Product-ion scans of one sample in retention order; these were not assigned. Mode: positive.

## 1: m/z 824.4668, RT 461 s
strong (>30%): 824.468
medium (5-30%): 242.153 369.249 435.209 436.216 478.204
weak (<5%): 172.096 231.149 264.141 271.176 335.186 353.120 355.232 370.256 412.243 432.210 477.196 479.210 480.203 507.303 521.313 759.495 760.498 821.529 822.428

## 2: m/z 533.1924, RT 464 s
strong (>30%): 221.191 533.190
medium (5-30%): 95.083 99.044 109.064 123.081 133.104 143.087 149.130 151.146 155.070 165.126 179.104 179.139 203.176 207.174 209.185 218.988 219.096 222.193 231.211 254.111 277.214 417.072 513.181 515.185 530.353 531.197

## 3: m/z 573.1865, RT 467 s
strong (>30%): 323.195 571.186 573.188
medium (5-30%): 111.082 123.079 137.061 143.088 177.094 219.102 221.190 257.110 271.205 275.197 299.197 317.177 317.213 318.184 318.210 335.187 473.248 553.186
weak (<5%): 140.068 155.069 157.046 207.136 215.140 323.248 357.200

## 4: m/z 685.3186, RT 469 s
strong (>30%): 685.319
medium (5-30%): 323.192 358.219 376.229 683.206
weak (<5%): 121.103 145.103 155.089 222.194 345.208 354.270 374.214 652.432 665.339 666.419 670.450 682.401 683.354 683.367

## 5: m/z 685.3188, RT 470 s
strong (>30%): 685.320
medium (5-30%): 97.009 349.216 353.264 353.318 355.218 357.230 374.216 376.227 377.234 683.212 683.390
weak (<5%): 131.088 137.098 157.101 219.109 342.194 344.206 351.256 355.274 358.221 359.163 375.212 485.297 668.431 670.446 682.454 683.301

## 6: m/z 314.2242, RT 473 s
strong (>30%): 314.223
weak (<5%): 100.074 109.102 133.100 149.057 312.252

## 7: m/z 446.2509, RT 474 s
strong (>30%): 446.251
medium (5-30%): 154.058 166.086
weak (<5%): 443.310

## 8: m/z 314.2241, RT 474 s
strong (>30%): 314.224
medium (5-30%): 312.235
weak (<5%): 147.116

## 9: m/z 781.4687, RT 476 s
strong (>30%): 402.277 403.281
medium (5-30%): 233.176 242.150 400.273 404.281 435.216 781.464
weak (<5%): 133.102 285.159 369.256 372.213 373.219 399.243 403.221 403.348 404.228 436.217 779.393

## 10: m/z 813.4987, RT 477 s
strong (>30%): 813.500
medium (5-30%): 369.250 435.212 436.212 467.238
weak (<5%): 175.134 232.174 242.150 274.176 303.155 303.203 338.120 353.189 370.250 373.228 401.276 401.332 402.278 403.288 437.218 466.225 468.242 469.233 715.422 716.422 761.482 810.453 811.461

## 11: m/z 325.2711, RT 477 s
strong (>30%): 325.272
weak (<5%): 107.089

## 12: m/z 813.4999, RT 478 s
strong (>30%): 813.498
medium (5-30%): 242.154 369.249 401.277 435.210 467.235
weak (<5%): 176.108 184.073 206.122 218.153 232.166 274.176 368.158 369.162 370.254 402.282 403.228 434.199 435.257 436.211 444.273 468.236 469.221 715.419 716.421 760.481 781.467 811.455

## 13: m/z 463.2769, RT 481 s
strong (>30%): 188.053 205.078 463.275
medium (5-30%): 173.031 186.037 189.056 190.048
weak (<5%): 120.079 207.073

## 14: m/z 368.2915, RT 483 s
strong (>30%): 327.229 368.292
medium (5-30%): 328.230 345.242
weak (<5%): 147.119

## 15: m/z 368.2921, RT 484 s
strong (>30%): 327.229 368.291
medium (5-30%): 105.070 328.231 345.240 346.245

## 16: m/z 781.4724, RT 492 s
strong (>30%): 781.473
medium (5-30%): 242.152 369.252 370.254 435.211 436.214
weak (<5%): 174.089 175.134 228.136 243.158 347.270 348.249 356.240 366.241 371.248 373.247 375.227 401.220 402.282 403.244 404.308 429.295 434.203 435.281 437.212 501.309 779.447 779.546

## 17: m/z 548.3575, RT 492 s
strong (>30%): 149.060
medium (5-30%): 105.032 150.063 548.356

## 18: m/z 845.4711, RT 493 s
strong (>30%): 845.471
medium (5-30%): 161.117 184.073 228.139 232.167 260.158 303.207 315.203 357.248 369.248 373.245 387.258 388.268 401.220 401.275 402.233 402.280 433.247 434.207 434.256 435.209 435.275 436.213 467.237 468.242 469.231 501.284 843.429

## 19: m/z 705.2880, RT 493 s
strong (>30%): 705.288
medium (5-30%): 375.227
weak (<5%): 307.261 373.209 376.233 684.299 685.308 702.456

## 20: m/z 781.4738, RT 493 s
strong (>30%): 781.475
medium (5-30%): 369.250 435.211 436.215
weak (<5%): 175.132 188.106 218.149 219.157 228.132 232.168 242.152 243.150 329.220 341.218 355.235 370.255 371.259 401.221 403.237 434.203 437.212 438.207

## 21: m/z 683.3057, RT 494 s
strong (>30%): 149.023 235.095 401.122 683.307
medium (5-30%): 111.044 150.025 199.074 217.087 236.100 303.160 383.113 385.123 402.126 469.188 470.181 679.415
weak (<5%): 147.104 171.082 215.125 297.039 349.209 367.120 376.232 384.121 403.133 433.166 597.231 668.426

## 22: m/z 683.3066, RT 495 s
strong (>30%): 401.124 683.306
medium (5-30%): 111.044 149.023 199.076 217.088 235.096 383.112 402.126 469.186 470.182 680.414
weak (<5%): 101.060 129.053 141.069 150.030 155.105 167.033 218.092 236.099 297.039 303.161 304.159 349.210 375.222 385.130 597.230 679.409

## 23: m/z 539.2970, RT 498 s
strong (>30%): 539.296
medium (5-30%): 228.146 261.071
weak (<5%): 119.086 387.251

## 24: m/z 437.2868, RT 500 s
strong (>30%): 437.286
weak (<5%): 169.103

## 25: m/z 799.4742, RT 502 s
strong (>30%): 799.475
medium (5-30%): 100.072 117.089 133.101 145.098 155.069 167.092 169.103 213.156 245.139 269.149 287.169 289.174 291.195 321.151 338.181 344.207 344.261 354.148 354.199 369.249 390.211 390.272 392.226 408.218 422.242 455.217 797.548

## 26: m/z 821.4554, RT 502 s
strong (>30%): 821.455
medium (5-30%): 176.139 184.071 201.053 244.108 277.213 399.238 412.241 430.207 478.213 564.383
weak (<5%): 175.133 219.159 358.247

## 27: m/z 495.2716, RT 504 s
strong (>30%): 495.272
medium (5-30%): 228.150 233.186 479.397
weak (<5%): 173.018 245.082 343.226 493.297

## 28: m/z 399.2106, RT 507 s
strong (>30%): 399.212
medium (5-30%): 147.116 156.138 254.101 296.297 379.335 397.296
weak (<5%): 211.144 297.297 316.133

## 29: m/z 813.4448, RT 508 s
strong (>30%): 369.251 435.210 813.444
medium (5-30%): 174.085 228.136 242.150 313.187 315.206 356.240 370.253 383.214 401.223 402.225 403.236 434.201 436.212 437.205 467.184 468.186
weak (<5%): 161.118 175.132 232.165 288.137 316.205 349.268 355.237 384.215 384.793

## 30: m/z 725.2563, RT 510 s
strong (>30%): 725.254
medium (5-30%): 375.224 651.421
weak (<5%): 266.866 314.211 344.258 369.249 607.403

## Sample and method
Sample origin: Cyanobacteria
MS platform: maXis
Study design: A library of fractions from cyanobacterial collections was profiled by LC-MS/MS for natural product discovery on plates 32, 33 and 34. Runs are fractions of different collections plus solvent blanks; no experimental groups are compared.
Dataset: Cyanobacteria Plate 32 33 34
